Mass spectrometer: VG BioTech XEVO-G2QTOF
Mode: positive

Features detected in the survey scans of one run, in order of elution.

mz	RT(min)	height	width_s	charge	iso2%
239.164	4.64	1.2e2	5	-	-
119.084	4.64	4.0e2	3	-	-
130.007	4.64	3.3e2	5	-	-
243.090	4.64	3.2e2	3	-	-
128.951	4.64	2.5e2	9	-	-
233.117	4.64	1.9e2	3	-	-
625.157	4.64	1.9e2	4	-	-
433.123	4.64	1.5e2	3	-	-
181.121	4.64	1.3e2	5	-	-
625.170	4.64	1.6e2	4	-	-
188.960	4.64	1.3e2	4	-	-
127.037	4.64	1.2e2	3	-	-
469.145	4.67	2.2e2	4	-	-
243.095	4.67	1.4e2	4	-	-
147.929	4.67	1.2e2	4	-	-
182.985	4.68	2.1e2	3	-	-
111.022	4.69	3.5e2	4	-	-
224.161	4.69	1.8e2	2	-	-
184.988	4.69	1.8e2	4	-	-
202.952	4.69	1.2e2	3	-	-
606.266	4.70	2.3e2	4	-	-
515.287	4.70	1.3e2	3	-	-
173.153	4.70	2.1e2	3	-	-
590.285	4.70	1.9e2	4	-	-
184.983	4.70	1.8e2	4	-	-
837.309	4.70	1.2e2	3	-	-
536.221	4.71	1.7e2	2	-	-
213.148	4.71	1.5e2	4	-	-
765.285	4.71	1.3e2	3	-	-
509.174	4.71	1.2e2	4	-	-
836.289	4.71	2.3e2	2	-	-
130.008	4.72	3.7e2	3	-	-
643.175	4.72	2.6e2	2	-	-
545.215	4.72	2.6e2	4	-	-
625.162	4.72	2.6e2	4	-	-
125.096	4.72	1.4e2	4	-	-
163.038	4.72	2.9e2	7	-	-
816.264	4.72	1.7e2	2	-	-
546.204	4.72	1.5e2	3	-	-
606.271	4.73	1.4e2	4	-	-
620.250	4.73	1.6e2	4	-	-
547.206	4.73	1.4e2	2	-	-
631.193	4.74	1.2e2	2	-	-
632.225	4.74	2.5e2	6	-	-
209.153	4.74	2.3e2	3	-	-
877.784	4.74	2.3e2	2	-	-
188.953	4.74	1.4e2	7	-	-
645.183	4.74	1.3e2	2	-	-
155.107	4.74	1.2e2	2	-	-
563.208	4.75	1.4e2	2	-	-
239.163	4.75	1.3e2	3	-	-
801.222	4.75	1.2e2	3	-	-
633.208	4.75	2.0e2	2	-	-
509.188	4.75	1.6e2	2	-	-
627.182	4.75	1.4e2	2	-	-
692.251	4.75	1.2e2	9	-	-
690.236	4.75	1.2e2	4	-	-
449.117	4.76	2.9e2	3	-	-
630.201	4.76	2.3e2	2	-	-
634.244	4.76	2.3e2	5	1	-
175.148	4.76	2.1e2	2	-	-
567.217	4.76	2.0e2	6	-	-
502.254	4.76	1.2e2	2	-	-
112.017	4.77	3.0e2	16	-	-
877.988	4.77	2.3e2	5	-	-
439.197	4.77	2.2e2	3	-	-
133.101	4.77	2.1e2	4	-	-
544.219	4.77	1.6e2	4	-	-
141.956	4.77	1.3e2	8	-	-
237.153	4.77	2.0e2	2	-	-
224.165	4.77	1.9e2	5	-	-
877.565	4.77	1.4e2	4	-	-
509.180	4.78	3.5e2	5	-	-
527.183	4.78	3.4e2	7	-	-
820.305	4.78	2.7e2	7	-	-
169.974	4.78	2.0e2	7	-	-
566.220	4.78	1.8e2	9	-	-
181.123	4.78	1.3e2	6	-	-
663.239	4.79	2.8e2	4	-	-
661.251	4.79	2.4e2	4	-	-
130.048	4.79	1.5e2	7	-	-
822.289	4.79	1.2e2	5	-	-
169.981	4.79	1.2e2	5	-	-
184.984	4.83	2.0e2	14	-	-
199.987	4.83	1.4e2	7	-	-
648.287	4.84	1.2e2	7	-	-
155.105	4.85	1.2e2	8	-	-
562.411	4.86	3.0e2	8	-	-
209.154	4.87	2.5e2	5	-	-
125.094	4.87	2.1e2	8	-	-
630.210	4.87	1.7e2	4	-	-
143.038	4.88	2.0e2	15	-	-
207.062	4.88	1.9e2	3	-	-
808.312	4.88	1.7e2	2	-	-
213.148	4.88	1.6e2	8	-	-
553.261	4.88	1.4e2	3	-	-
554.258	4.88	1.2e2	4	-	-
359.277	4.89	3.0e2	2	-	-
689.235	4.90	1.8e2	3	-	-
483.191	4.91	3.8e2	6	-	-
511.202	4.91	2.0e2	5	-	-
501.205	4.91	2.0e2	5	-	-
305.248	4.91	2.0e2	4	-	-
339.248	4.91	2.5e2	4	-	-
102.010	4.91	1.9e2	5	-	-
377.291	4.91	1.9e2	3	-	-
655.170	4.92	3.2e2	3	-	-
573.199	4.92	1.8e2	3	-	-
133.103	4.92	1.7e2	2	-	-
171.992	4.92	1.6e2	14	-	-
253.182	4.92	1.5e2	4	-	-
195.137	4.92	1.2e2	12	-	-
440.194	4.92	1.2e2	4	-	-
321.240	4.93	1.9e2	3	-	-
484.210	4.93	1.9e2	3	-	-
192.149	4.93	1.4e2	4	-	-
128.951	4.93	1.9e2	4	-	-
153.127	4.93	1.3e2	8	-	-
169.122	4.96	1.6e2	6	-	-
611.172	4.96	1.4e2	6	-	-
182.984	4.96	1.8e2	4	-	-
449.101	4.97	1.7e2	7	-	-
211.167	4.97	1.6e2	7	-	-
836.287	4.97	4.1e2	4	1	-
147.929	4.97	1.2e2	2	-	-
211.130	4.97	1.2e2	7	-	-
630.267	4.98	2.6e2	2	-	-
621.272	4.98	2.2e2	5	-	-
345.300	4.98	2.1e2	2	-	-
128.949	4.98	1.9e2	6	-	-
191.145	4.98	2.1e2	2	-	-
507.349	4.98	1.5e2	2	-	-
110.019	4.98	3.3e2	17	-	-
459.218	4.98	1.7e2	1	-	-
130.048	4.99	1.3e2	5	-	-
235.168	5.00	1.6e2	1	-	-
143.035	5.00	1.5e2	1	-	-
199.030	5.00	1.3e2	3	-	-
195.139	5.00	1.2e2	2	-	-
130.963	5.01	2.2e2	2	-	-
609.158	5.01	1.7e2	1	-	-
186.955	5.01	3.1e2	5	-	-
662.233	5.01	2.0e2	3	-	-
199.988	5.01	1.8e2	1	-	-
141.981	5.01	1.2e2	3	-	-
202.952	5.02	1.2e2	2	-	-
777.256	5.02	3.9e2	3	-	-
449.101	5.02	2.0e2	1	-	-
308.087	5.02	1.4e2	1	-	-
141.090	5.02	1.2e2	1	-	-
627.168	5.02	4.1e2	1	-	-
609.171	5.02	1.8e2	1	-	-
143.040	5.02	1.4e2	2	-	-
128.949	5.02	2.1e2	2	-	-
565.180	5.02	1.5e2	3	-	-
839.329	5.02	1.4e2	1	-	-
416.352	5.03	4.2e2	2	-	-
806.317	5.03	2.7e2	3	-	-
209.155	5.03	2.5e2	1	-	-
154.988	5.03	1.8e2	2	-	-
662.263	5.03	1.6e2	1	-	-
325.274	5.03	1.3e2	3	-	-
169.971	5.03	2.6e2	1	-	-
225.149	5.03	2.0e2	4	-	-
224.166	5.03	1.8e2	1	-	-
648.209	5.03	1.8e2	4	-	-
610.163	5.03	1.3e2	1	-	-
237.150	5.03	1.2e2	1	-	-
112.017	5.03	3.6e2	1	-	-
627.182	5.03	3.5e2	2	-	-
586.239	5.03	2.6e2	4	-	-
128.953	5.03	2.3e2	2	-	-
184.984	5.03	2.1e2	2	-	-
778.267	5.03	2.1e2	4	-	-
90.506	5.03	1.7e2	2	-	-
127.111	5.03	1.6e2	2	-	-
182.985	5.04	1.8e2	1	-	-
102.010	5.04	1.6e2	3	-	-
628.177	5.04	2.7e2	3	-	-
689.235	5.04	1.4e2	3	-	-
662.249	5.05	2.1e2	2	-	-
307.265	5.05	1.6e2	9	-	-
171.148	5.06	2.8e2	4	-	-
481.191	5.07	2.4e2	6	-	-
763.117	5.07	2.2e2	4	-	-
763.149	5.07	1.8e2	6	-	-
765.130	5.07	1.2e2	7	-	-
749.299	5.08	3.8e2	5	-	-
1151.358	5.08	2.5e2	4	-	-
628.170	5.08	1.5e2	3	-	-
235.168	5.08	1.2e2	6	-	-
191.145	5.10	2.9e2	8	-	-
191.141	5.13	3.1e2	7	-	-
254.150	5.14	2.8e2	2	-	-
99.080	5.14	1.2e2	9	-	-
514.220	5.14	1.2e2	5	-	-
251.164	5.14	1.2e2	10	-	-
634.195	5.16	1.6e2	8	-	-
595.184	5.16	1.4e2	4	-	-
1017.369	5.17	1.9e2	4	-	-
